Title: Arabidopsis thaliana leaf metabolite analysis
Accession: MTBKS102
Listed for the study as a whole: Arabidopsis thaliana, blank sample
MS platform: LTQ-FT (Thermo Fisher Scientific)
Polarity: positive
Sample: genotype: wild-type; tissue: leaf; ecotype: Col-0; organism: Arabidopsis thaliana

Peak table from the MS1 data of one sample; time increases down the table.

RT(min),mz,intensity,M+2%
23.70,1123.426,5.9e3,-
23.72,311.001,1.3e4,-
23.75,378.039,1.4e4,-
23.75,376.031,9.1e3,-
23.75,609.263,7.4e3,-
23.76,838.384,2.2e4,-
23.82,887.281,4.5e4,-
23.82,433.113,3.7e4,-
23.82,431.115,3.4e4,-
23.82,1349.498,1.2e4,-
23.85,825.177,1.3e4,-
23.87,595.174,9.9e3,-
23.93,271.188,1.3e4,-
23.98,556.239,2.4e4,-
23.99,249.206,2.2e4,-
23.99,1120.729,2.1e4,-
23.99,609.263,1.0e4,-
23.99,1118.669,5.7e3,-
24.01,1101.641,1.1e4,-
24.07,1139.652,1.9e4,-
24.07,810.886,7.4e3,-
24.11,379.038,1.8e4,-
24.11,607.265,8.4e3,-
24.13,1101.643,8.9e3,-
24.13,810.988,8.0e3,-
24.13,307.996,7.7e3,-
24.18,1146.754,1.4e4,-
24.18,309.004,1.4e4,-
24.18,1125.720,8.8e3,-
24.18,376.031,7.6e3,-
24.19,609.264,9.0e3,-
24.20,1010.166,2.0e4,-
24.24,380.032,2.9e4,-
24.24,1147.756,1.0e4,-
24.31,217.097,1.3e4,-
24.34,1140.656,1.2e4,-
24.34,1125.628,9.2e3,-
24.37,497.224,2.2e4,-
24.37,249.206,1.9e4,-
24.39,376.031,6.3e3,-
